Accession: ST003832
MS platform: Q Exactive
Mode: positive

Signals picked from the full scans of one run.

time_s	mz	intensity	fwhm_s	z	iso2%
246	504.172	1.4e5	42	-	-
246	484.146	1.0e5	88	-	-
246	421.077	1.0e5	37	-	-
246	157.013	9.9e4	25	-	-
246	496.128	8.9e4	48	-	-
246	308.117	7.4e4	16	-	-
246	287.056	7.4e4	16	-	-
246	89.842	5.4e4	27	-	-
248	137.035	1.9e5	25	-	-
248	143.034	1.2e5	83	-	-
248	371.315	6.8e4	25	-	-
248	508.118	6.1e4	16	-	-
249	494.100	3.0e5	48	-	-
249	129.104	2.2e5	9	-	-
249	530.079	1.6e5	22	-	-
249	191.066	1.2e5	25	-	-
249	262.092	1.0e5	81	-	-
249	251.175	7.4e4	16	-	-
249	271.064	7.1e4	12	-	-
249	266.087	6.4e4	21	-	-
249	502.084	6.2e4	15	-	-
249	572.163	6.1e4	18	-	-
251	173.092	3.5e5	22	-	-
251	412.089	2.1e5	30	-	-
251	384.119	1.8e5	45	-	-
251	189.039	1.6e5	82	-	-
251	700.153	1.3e5	19	-	-
251	280.102	1.1e5	63	-	-
251	394.098	1.0e5	22	-	-
251	137.046	9.2e4	12	-	-
251	198.076	8.4e4	19	-	-
251	160.097	6.8e4	18	-	-
251	229.082	6.7e4	10	-	-
251	215.066	6.2e4	10	-	-
252	403.044	1.2e5	37	-	-
252	227.102	9.9e4	27	-	-
252	266.067	9.8e4	44	-	-
252	128.034	9.2e4	36	-	-
252	679.130	8.6e4	27	-	-
252	447.105	7.8e4	13	-	-
252	321.081	6.5e4	18	-	-
252	180.102	6.1e4	10	-	-
254	347.108	3.0e5	33	-	-
254	486.125	2.8e5	27	-	-
254	454.099	2.7e5	28	-	-
254	529.169	2.4e5	39	-	-
254	500.141	1.6e5	64	-	-
254	569.211	1.6e5	62	-	-
254	460.074	1.4e5	69	-	-
254	718.164	1.3e5	18	-	-
254	453.103	1.3e5	25	-	-
254	382.079	1.1e5	18	-	-
254	343.048	1.1e5	49	-	-
254	632.147	9.7e4	19	-	-
254	568.131	9.6e4	22	-	-
254	430.063	9.0e4	22	-	-
254	839.633	8.2e4	21	-	-
254	256.175	7.7e4	10	-	-
255	311.037	2.5e5	43	-	-
255	467.132	1.8e5	25	-	-
255	586.140	1.3e5	27	-	-
255	748.576	1.1e5	45	-	-
255	261.108	9.8e4	30	-	-
255	189.087	9.3e4	7	-	-
255	310.248	9.2e4	19	-	-
255	450.141	8.4e4	30	-	-
257	183.076	1.8e5	27	-	-
257	193.083	1.1e5	25	-	-
257	491.081	1.1e5	19	-	-
257	522.087	9.3e4	33	-	-
257	396.113	8.9e4	57	-	-
257	276.071	8.7e4	15	-	-
257	440.084	6.9e4	12	-	-
258	491.024	2.3e5	37	-	-
258	813.683	2.1e5	70	-	-
258	837.618	1.5e5	59	-	-
258	556.131	1.5e5	42	-	-
258	574.068	1.2e5	37	-	-
258	255.061	1.1e5	58	-	-
258	278.087	1.1e5	61	-	-
258	780.588	1.0e5	66	-	-
258	158.190	9.8e4	57	-	-
258	723.120	9.7e4	19	-	-
258	748.614	8.5e4	64	-	-
258	447.034	8.1e4	16	-	-
260	424.089	4.2e5	55	-	-
260	423.092	1.2e5	49	-	-
260	400.243	1.0e5	72	-	-
260	527.153	9.6e4	9	-	-
260	485.129	8.9e4	18	-	-
260	767.539	7.6e4	24	-	-
261	636.193	4.0e5	18	1	-
261	344.044	3.5e5	46	-	-
261	530.168	2.7e5	18	-	-
261	772.583	2.5e5	61	-	-
261	543.184	1.7e5	33	-	-
261	704.523	1.6e5	58	-	-
261	330.118	1.5e5	30	-	-
261	176.103	1.3e5	28	-	-
261	497.142	1.0e5	46	-	-
261	774.634	1.0e5	50	-	-
261	81.394	7.8e4	56	-	-
261	90.066	7.4e4	54	-	-
263	241.154	4.5e5	37	-	-
263	574.157	3.2e5	19	-	-
263	431.060	3.2e5	28	-	-
263	836.614	3.1e5	59	-	-
263	806.568	3.0e5	67	-	-
263	766.572	3.0e5	65	-	-
263	834.599	3.0e5	61	-	-
263	730.537	2.7e5	46	-	-
263	832.584	2.7e5	46	-	-
263	790.621	2.6e5	62	-	-
263	774.598	2.6e5	61	-	-
263	511.158	2.6e5	24	-	-
263	604.168	2.5e5	16	-	-
263	744.553	2.4e5	64	-	-
263	795.607	2.3e5	71	-	-
263	84.508	2.2e5	44	-	-
263	512.142	2.0e5	43	-	-
263	474.053	1.9e5	40	-	-
263	439.124	1.8e5	19	-	-
263	261.000	1.7e5	46	-	-
263	707.540	1.7e5	59	-	-
263	583.187	1.5e5	19	-	-
263	720.587	1.1e5	59	-	-
263	635.196	1.1e5	15	-	-
263	856.582	1.1e5	61	-	-
263	613.196	1.1e5	12	-	-
263	754.535	1.0e5	64	-	-
263	422.022	1.0e5	22	-	-
263	138.091	9.8e4	84	-	-
263	84.620	9.8e4	62	-	-
263	831.571	9.5e4	31	-	-
263	412.112	9.5e4	65	-	-
263	523.205	8.6e4	18	-	-
263	745.593	8.6e4	62	-	-
263	152.047	7.4e4	16	-	-
264	511.121	4.7e5	28	1	-
264	614.194	4.1e5	19	-	-
264	627.176	3.3e5	22	-	-
264	245.095	3.3e5	46	-	-
264	206.048	2.6e5	58	-	-
264	216.087	1.8e5	63	-	-
264	756.551	1.7e5	64	1	-
264	539.199	1.5e5	28	-	-
264	644.205	1.4e5	22	-	-
264	190.086	1.3e5	22	-	-
264	87.399	1.2e5	56	-	-
264	770.563	1.2e5	61	-	-
264	750.540	1.1e5	73	-	-
264	518.187	9.8e4	37	-	-
264	375.072	9.5e4	88	-	-
264	91.054	7.9e4	30	-	-
264	87.623	7.0e4	56	-	-
266	584.184	4.8e5	22	-	-
266	540.195	4.1e5	22	-	-
266	785.587	3.3e5	61	-	-
266	618.184	3.3e5	25	1	-
266	176.121	3.0e5	27	-	-
266	423.129	2.7e5	48	-	-
266	780.552	2.6e5	44	1	-
266	645.222	1.9e5	15	-	-
266	617.149	1.9e5	21	-	-
266	215.139	1.6e5	31	-	-
266	129.110	1.5e5	24	-	-
266	556.189	1.3e5	22	-	-
266	904.590	1.3e5	60	-	-
266	463.158	1.1e5	28	-	-
266	725.530	1.1e5	64	-	-
266	794.567	1.1e5	39	-	-
266	663.099	1.1e5	27	-	-
266	770.599	1.0e5	77	-	-
266	658.143	8.1e4	13	-	-
266	854.567	7.3e4	27	-	-
267	217.140	3.1e5	27	-	-
267	158.090	2.6e5	25	-	-
267	296.114	2.3e5	24	-	-
267	131.049	2.2e5	25	-	-
267	368.099	2.0e5	25	-	-
267	118.065	2.0e5	22	-	-
267	600.216	2.0e5	22	-	-
267	766.536	1.7e5	61	-	-
267	596.184	1.7e5	21	-	-
267	171.103	1.4e5	22	-	-
267	745.556	1.3e5	65	-	-
267	830.568	1.2e5	64	-	-
267	791.561	1.2e5	33	-	-
267	815.633	1.1e5	48	-	-
267	858.597	1.0e5	62	-	-
267	617.186	1.0e5	13	-	-
267	546.163	9.4e4	15	-	-
267	569.174	8.3e4	12	-	-
268	430.125	2.6e5	58	-	-
268	558.164	2.2e5	24	-	-
268	627.211	1.7e5	24	-	-
268	833.587	1.6e5	37	-	-
268	807.571	1.5e5	62	-	-
268	701.557	1.4e5	59	-	-
268	187.180	1.2e5	21	-	-
268	716.557	1.0e5	67	-	-
268	590.189	9.4e4	12	-	-
268	668.203	9.4e4	16	-	-
268	313.175	8.4e4	70	-	-
268	531.171	7.9e4	12	-	-
268	325.128	7.7e4	19	-	-
270	706.537	3.8e5	62	-	-
270	140.079	3.0e5	27	-	-
270	261.071	2.5e5	43	-	-
270	735.572	2.1e5	64	-	-
270	199.116	2.0e5	28	-	-
270	835.603	1.6e5	62	-	-
270	767.576	1.6e5	67	-	-
270	773.586	1.6e5	40	-	-
270	575.176	1.5e5	31	-	-
270	650.210	1.5e5	28	-	-
270	731.541	1.4e5	59	-	-
270	775.602	1.3e5	56	-	-
270	814.686	1.3e5	73	-	-
270	202.035	6.5e4	39	-	-
271	111.081	4.1e5	21	-	-
271	282.118	4.0e5	91	-	-
271	660.236	2.2e5	30	-	-
271	207.113	1.5e5	19	-	-
271	377.087	1.4e5	31	-	-
271	202.090	1.3e5	53	-	-
271	229.154	1.2e5	48	-	-
271	398.150	1.0e5	15	-	-
271	98.077	1.0e5	22	-	-
271	862.624	8.9e4	13	-	-
271	127.098	8.0e4	10	-	-
271	682.217	7.9e4	10	-	-
271	114.073	7.6e4	25	-	-
271	675.542	6.9e4	13	-	-
273	176.107	2.1e5	15	-	-
273	178.118	1.8e5	25	-	-
273	174.107	1.6e5	25	-	-
273	243.183	1.6e5	34	-	-
273	103.054	1.4e5	24	-	-
273	149.060	1.3e5	28	-	-
274	587.201	1.4e5	30	-	-
274	176.052	1.2e5	25	-	-
274	176.124	1.1e5	15	-	-
274	177.120	9.4e4	21	-	-
274	354.102	9.1e4	31	-	-
276	522.356	9.6e4	55	-	-
276	270.148	8.2e4	42	-	-
276	659.238	8.0e4	16	-	-
276	160.061	7.1e4	99	-	-
277	378.083	4.6e5	34	1	-
277	568.189	4.1e5	28	-	-
277	585.203	3.1e5	82	-	-
277	176.120	2.6e5	21	-	-
277	510.212	2.1e5	28	-	-
277	527.201	1.4e5	37	-	-
277	496.340	1.3e5	61	-	-
277	497.032	1.3e5	30	-	-
277	435.182	1.0e5	21	-	-
277	152.108	1.0e5	31	-	-
277	500.185	8.9e4	25	-	-
277	339.151	8.1e4	37	-	-
277	168.066	7.9e4	39	-	-
277	350.088	7.4e4	19	-	-
277	352.063	6.2e4	7	-	-
277	198.076	6.2e4	21	-	-
279	411.113	4.1e5	62	-	-
279	436.108	2.1e5	39	-	-
279	289.102	2.1e5	34	-	-
279	524.371	2.0e5	62	-	-
279	567.192	1.6e5	27	-	-
279	600.121	1.4e5	37	-	-
279	213.160	1.1e5	123	-	-
279	393.083	9.7e4	46	-	-
279	170.118	8.3e4	12	-	-
279	227.139	8.1e4	15	-	-
279	128.108	8.0e4	7	-	-
279	630.187	7.8e4	22	-	-
279	371.315	7.3e4	25	-	-
280	353.116	3.0e5	45	-	-
282	393.159	1.4e5	53	-	-
282	380.099	7.9e4	37	-	-
282	616.151	7.7e4	40	-	-
282	138.056	5.8e4	33	-	-
283	231.097	4.0e5	28	-	-
283	187.108	1.2e5	28	-	-
283	242.066	1.2e5	37	-	-
283	460.087	9.3e4	40	-	-
283	518.188	7.8e4	15	-	-
283	235.092	7.6e4	31	-	-
285	176.071	1.9e5	42	-	-
285	145.030	1.8e5	58	-	-
285	602.240	9.3e4	43	-	-
285	506.116	8.6e4	46	-	-
285	189.059	7.2e4	15	-	-
285	207.050	6.0e4	10	-	-
286	260.076	1.9e5	33	-	-
286	332.133	1.1e5	30	-	-
286	396.113	9.6e4	19	-	-
286	139.050	8.1e4	94	-	-
286	491.081	7.4e4	25	-	-
286	75.055	5.5e4	10	-	-
288	290.087	1.7e5	121	-	-
288	205.051	1.6e5	54	-	-
288	376.087	1.4e5	24	-	-
288	348.092	1.1e5	49	-	-
288	252.034	9.9e4	46	-	-
288	557.149	8.9e4	25	-	-
288	244.081	8.1e4	58	-	-
288	568.131	7.9e4	15	-	-
288	467.118	7.3e4	16	-	-
288	241.082	6.8e4	13	-	-
289	600.157	1.8e5	64	-	-
289	103.039	1.2e5	40	-	-
289	218.102	1.1e5	48	-	-
289	524.140	1.0e5	25	-	-
289	310.248	8.1e4	30	-	-
289	217.071	7.2e4	34	-	-
289	565.166	6.9e4	15	-	-
289	539.140	6.2e4	10	-	-
291	558.145	4.0e5	28	1	-
291	343.063	1.3e5	30	-	-
291	228.123	1.0e5	69	-	-
291	157.135	1.0e5	31	-	-
291	400.243	1.0e5	49	-	-
291	321.081	1.0e5	42	-	-
291	632.183	9.1e4	30	-	-
291	520.188	7.2e4	6	-	-
291	228.232	5.3e4	15	-	-
292	449.049	2.3e5	61	-	-
292	540.137	2.3e5	30	1	-
292	529.095	1.2e5	63	-	-
292	171.029	1.1e5	27	-	-
294	432.079	4.8e5	66	-	-
294	273.119	2.7e5	28	-	-
294	304.113	2.5e5	25	-	-
294	173.083	1.1e5	10	-	-
294	147.092	1.0e5	72	-	-
294	200.176	9.1e4	16	-	-
294	85.028	6.5e4	13	-	-
294	254.087	5.3e4	15	-	-
295	118.050	9.4e4	64	-	-
295	491.060	8.8e4	51	-	-
295	262.092	8.0e4	16	-	-
295	431.039	7.0e4	32	-	-
295	332.331	6.7e4	30	-	-
295	233.077	6.0e4	9	-	-
297	521.083	2.9e5	66	1	-
297	455.057	2.4e5	64	-	-
297	429.081	1.7e5	31	-	-
297	584.163	1.1e5	10	-	-
297	237.169	7.3e4	72	-	-
297	158.045	6.6e4	19	-	-
297	287.087	6.2e4	39	-	-
298	202.071	4.1e5	30	-	-
298	232.081	2.5e5	33	-	-
298	465.151	1.3e5	19	-	-
298	229.082	1.3e5	39	-	-
298	391.170	1.1e5	25	-	-
298	445.075	9.8e4	16	-	-
298	266.087	6.7e4	73	-	-
298	126.074	5.5e4	10	-	-
300	250.092	3.3e5	30	-	-
300	137.071	2.3e5	27	-	-
300	174.089	2.0e5	24	-	-
300	466.200	1.0e5	19	-	-
300	454.061	7.7e4	55	-	-
301	173.100	1.7e5	22	-	-
301	142.050	1.0e5	54	-	-
301	132.107	8.1e4	6	-	-
301	471.031	7.8e4	41	-	-
301	508.116	6.5e4	22	-	-
301	284.294	5.4e4	10	-	-
303	112.059	7.4e4	21	-	-
304	496.146	8.0e4	61	-	-
304	331.130	5.1e4	13	-	-
304	172.080	4.4e4	18	-	-
306	616.224	4.8e5	35	1	-
306	523.182	2.6e5	49	-	-
306	554.188	2.1e5	21	-	-
306	512.178	1.4e5	26	-	-
306	173.085	1.3e5	23	-	-
306	673.281	1.2e5	20	-	-
306	514.157	1.1e5	54	-	-
306	603.213	9.3e4	49	-	-
306	414.068	8.2e4	25	-	-
306	208.154	8.0e4	35	-	-
306	171.048	7.2e4	41	-	-
306	537.197	6.9e4	24	-	-
306	381.186	6.7e4	15	-	-
306	99.055	6.3e4	26	-	-
306	310.113	6.0e4	31	-	-
306	169.134	5.3e4	23	-	-
307	556.204	4.5e5	51	-	-
307	591.216	4.5e5	46	1	-
307	538.193	3.9e5	19	-	-
307	415.065	2.3e5	81	-	-
307	638.207	2.2e5	41	-	-
307	545.212	1.4e5	19	-	-
307	302.098	1.4e5	61	-	-
307	615.228	1.2e5	30	-	-
